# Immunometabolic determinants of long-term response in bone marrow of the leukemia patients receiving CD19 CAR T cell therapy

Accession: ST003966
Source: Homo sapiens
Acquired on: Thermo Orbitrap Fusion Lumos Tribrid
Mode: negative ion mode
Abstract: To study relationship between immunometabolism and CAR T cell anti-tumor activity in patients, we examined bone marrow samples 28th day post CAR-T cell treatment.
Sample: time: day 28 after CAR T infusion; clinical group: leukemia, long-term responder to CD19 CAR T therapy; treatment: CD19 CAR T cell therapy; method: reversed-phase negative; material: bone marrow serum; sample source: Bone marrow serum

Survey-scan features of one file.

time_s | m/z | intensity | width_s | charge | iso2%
138 | 287.1362 | 2.3e5 | 5 | - | -
139 | 162.8936 | 2.4e5 | 229 | - | -
142 | 181.0368 | 7.1e5 | 5 | 1 | -
143 | 188.9077 | 6.5e5 | 121 | - | -
143 | 121.0444 | 3.9e5 | 21 | - | -
143 | 190.9047 | 2.5e5 | 120 | - | -
143 | 190.8885 | 1.8e5 | 231 | - | -
143 | 132.9178 | 1.7e5 | 136 | - | -
145 | 352.8540 | 1.9e5 | 117 | - | -
147 | 229.8743 | 2.3e5 | 29 | - | -
152 | 144.0667 | 2.5e5 | 5 | - | -
153 | 219.0776 | 2.0e5 | 5 | - | -
153 | 139.0071 | 3.9e5 | 5 | - | -
154 | 182.0459 | 1.7e5 | 8 | - | -
156 | 185.9626 | 3.2e5 | 7 | - | -
156 | 103.0401 | 7.5e5 | 5 | 1 | 3
156 | 297.0097 | 6.6e5 | 4 | 1 | 9
156 | 229.0694 | 6.4e5 | 4 | 1 | -
156 | 284.9732 | 5.5e5 | 5 | 1 | 19
156 | 259.9989 | 5.4e5 | 3 | - | -
156 | 271.9994 | 5.4e5 | 4 | 1 | -
156 | 247.9626 | 5.3e5 | 6 | 1 | -
156 | 227.9050 | 4.3e5 | 7 | - | -
156 | 160.9988 | 3.4e5 | 5 | - | -
156 | 229.9020 | 3.0e5 | 7 | - | -
156 | 258.9739 | 2.7e5 | 6 | - | -
156 | 271.0103 | 2.2e5 | 4 | - | -
156 | 288.9502 | 1.9e5 | 7 | 1 | 14
156 | 208.9774 | 1.7e5 | 5 | - | -
157 | 171.0276 | 1.0e6 | 6 | 1 | -
157 | 232.9981 | 3.6e5 | 6 | 1 | -
157 | 202.9649 | 2.4e5 | 5 | - | -
157 | 182.9779 | 1.7e5 | 6 | - | -
164 | 383.8516 | 1.7e5 | 87 | - | -
165 | 217.8656 | 3.5e5 | 84 | - | -
165 | 209.8338 | 2.2e5 | 58 | - | -
168 | 215.8685 | 5.4e5 | 84 | - | -
172 | 121.0444 | 3.4e5 | 24 | - | -
174 | 197.8082 | 7.9e5 | 24 | - | -
174 | 205.8398 | 7.5e5 | 78 | - | -
174 | 207.8368 | 6.8e5 | 78 | - | -
174 | 195.8111 | 6.3e5 | 24 | - | -
181 | 114.9516 | 8.0e5 | 99 | - | -
182 | 265.8510 | 1.7e5 | 86 | - | -
184 | 207.9312 | 7.3e5 | 124 | - | -
184 | 239.9032 | 4.5e5 | 121 | - | -
184 | 315.8642 | 4.0e5 | 120 | - | -
185 | 266.9238 | 1.7e5 | 90 | - | -
198 | 257.0780 | 2.0e5 | 6 | 1 | -
203 | 121.0445 | 3.1e5 | 40 | - | -
210 | 278.8742 | 3.4e5 | 91 | - | -
210 | 248.9189 | 7.2e5 | 90 | - | -
210 | 328.8947 | 2.2e5 | 90 | - | -
214 | 416.1793 | 8.2e5 | 7 | 1 | 4
218 | 361.0160 | 1.8e5 | 6 | 1 | -
223 | 352.8748 | 2.1e5 | 91 | 1 | -
226 | 334.9116 | 2.3e5 | 88 | - | -
230 | 365.1356 | 2.3e5 | 6 | 1 | -
234 | 344.8670 | 1.7e5 | 91 | - | -
235 | 170.8334 | 1.8e5 | 123 | - | -
241 | 115.0401 | 1.2e6 | 12 | 1 | -
241 | 268.9783 | 2.1e5 | 11 | - | -
249 | 308.9945 | 1.7e5 | 11 | - | -
249 | 439.0901 | 6.7e5 | 6 | 1 | 7
249 | 232.0592 | 5.1e5 | 9 | - | -
249 | 293.0142 | 5.0e5 | 8 | 1 | 7
249 | 437.0842 | 4.5e5 | 6 | - | -
249 | 273.0077 | 3.5e5 | 8 | 1 | -
249 | 367.9924 | 3.2e5 | 10 | - | -
249 | 117.0557 | 3.1e5 | 8 | - | -
249 | 294.0298 | 2.8e5 | 9 | - | -
250 | 438.0872 | 1.1e6 | 6 | - | -
250 | 429.0724 | 4.8e5 | 5 | - | -
250 | 430.0773 | 4.8e5 | 6 | - | -
250 | 292.0109 | 4.5e5 | 9 | - | -
250 | 291.0184 | 3.5e5 | 9 | 1 | -
250 | 290.0152 | 3.3e5 | 9 | - | -
250 | 317.0167 | 3.3e5 | 9 | - | -
250 | 295.0331 | 3.1e5 | 9 | - | -
250 | 475.0768 | 2.4e5 | 5 | - | -
250 | 506.0744 | 2.3e5 | 6 | - | -
250 | 431.0813 | 2.3e5 | 6 | 1 | 22
250 | 595.1539 | 1.9e5 | 4 | 1 | -
250 | 308.9846 | 1.8e5 | 10 | - | -
250 | 121.0445 | 3.1e5 | 48 | - | -
250 | 316.0149 | 2.8e5 | 9 | - | -
250 | 446.1235 | 1.9e5 | 5 | - | -
250 | 558.1637 | 1.7e5 | 5 | 1 | -
251 | 233.0626 | 4.9e5 | 9 | 1 | -
251 | 368.9955 | 3.5e5 | 10 | - | -
251 | 272.0044 | 3.4e5 | 8 | - | -
251 | 311.0055 | 3.3e5 | 11 | - | -
251 | 310.0014 | 2.8e5 | 11 | - | -
251 | 307.9815 | 1.7e5 | 10 | - | -
251 | 557.1609 | 1.7e5 | 4 | - | -
251 | 387.0007 | 2.6e5 | 11 | 1 | -
251 | 385.9976 | 2.4e5 | 10 | - | -
269 | 245.1144 | 1.9e5 | 9 | - | -
274 | 195.8112 | 3.4e5 | 58 | - | -
282 | 121.0444 | 2.8e5 | 4 | - | -
